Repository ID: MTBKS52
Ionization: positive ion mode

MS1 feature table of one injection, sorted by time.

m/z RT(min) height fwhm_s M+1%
229.160 3.12 7.4e1 8 -
265.158 3.14 4.0e1 3 -
159.970 3.14 1.7e1 6 -
158.009 3.15 2.5e1 9 -
146.063 3.19 5.1e1 3 -
159.099 3.19 3.3e1 3 -
192.077 3.20 2.2e1 4 -
261.148 3.20 2.0e1 3 -
186.962 3.21 3.3e1 11 -
249.085 3.21 4.3e1 3 -
140.053 3.22 2.4e1 3 -
411.093 3.23 1.8e1 4 -
166.091 3.24 1.9e1 3 -
237.130 3.25 4.2e1 2 -
158.005 3.25 1.8e1 3 -
115.077 3.26 1.8e1 2 -
727.224 3.28 3.6e1 4 -
420.155 3.28 2.9e1 4 -
359.235 3.30 6.8e1 3 -
374.244 3.31 2.8e1 3 -
205.098 3.32 2.5e1 4 -
436.156 3.32 2.3e1 4 -
130.971 3.32 5.8e1 60 -
170.063 3.32 3.2e1 4 -
186.963 3.35 3.9e1 32 -
263.154 3.36 3.6e1 2 -
190.059 3.38 2.9e1 4 -
524.741 3.38 1.7e1 4 -
552.261 3.41 3.4e1 3 -
147.048 3.42 3.6e1 5 -
444.216 3.42 2.9e1 3 -
147.051 3.44 4.3e1 4 -
141.964 3.45 3.9e1 38 -
581.155 3.45 3.2e1 5 -
197.088 3.47 2.8e1 3 -
145.934 3.48 1.6e1 14 -
262.118 3.48 2.6e1 3 -
467.141 3.48 2.2e1 2 -
113.967 3.50 5.4e1 28 -
584.187 3.51 1.7e1 4 -
111.022 3.53 3.8e1 9 -
158.009 3.53 2.3e1 4 -
457.117 3.54 5.3e1 6 -
127.078 3.54 5.2e1 3 -
117.095 3.55 5.3e1 2 -
594.806 3.55 3.4e1 3 95
236.105 3.55 2.6e1 3 -
744.218 3.56 1.7e1 3 -
487.910 3.57 1.7e1 2 -
603.142 3.59 3.9e1 3 -
338.556 3.59 3.1e1 4 -
634.062 3.60 5.1e1 4 44
1216.229 3.60 4.5e1 3 -
619.112 3.60 2.4e1 4 -
924.650 3.60 2.0e1 3 -
611.126 3.60 1.6e1 3 -
683.085 3.61 1.8e1 3 -
635.066 3.62 3.3e1 4 -
481.120 3.62 1.7e1 4 -
501.128 3.63 1.5e1 3 -
369.123 3.65 1.6e1 3 -
728.221 3.66 2.6e1 3 -
449.114 3.67 6.2e1 3 35
293.121 3.67 5.1e1 4 -
565.161 3.67 3.0e1 5 -
147.049 3.70 4.9e1 3 -
436.177 3.70 2.7e1 13 -
158.005 3.70 2.0e1 4 -
773.224 3.70 5.0e1 3 -
141.967 3.70 3.4e1 5 -
317.226 3.70 1.7e1 3 -
437.206 3.71 3.6e1 3 -
221.075 3.71 2.9e1 2 -
743.216 3.73 4.9e1 3 36
668.363 3.75 2.8e1 3 -
667.850 3.75 3.9e1 5 -
451.131 3.77 3.1e1 4 -
207.074 3.79 3.2e1 4 -
1741.451 3.80 4.7e1 3 -
1215.231 3.81 7.2e1 3 61
680.072 3.81 6.3e1 3 -
564.151 3.81 3.9e1 4 -
318.209 3.81 3.8e1 3 -
675.094 3.81 2.5e1 3 48
1795.396 3.81 2.0e1 4 -
1183.292 3.81 1.8e1 5 -
112.018 3.81 1.5e1 9 -
318.044 3.82 2.3e1 6 -
154.995 3.82 1.7e1 3 -
925.142 3.82 1.5e1 4 -
406.171 3.84 3.9e1 11 -
584.333 3.85 3.9e1 6 -
351.168 3.85 2.7e1 3 -
339.551 3.85 2.0e1 4 -
597.148 3.86 5.0e1 4 -
603.140 3.86 4.5e1 7 -
339.045 3.86 1.8e1 6 -
1199.233 3.86 5.3e1 3 -
422.167 3.87 6.9e1 4 -
600.616 3.87 2.5e1 4 -
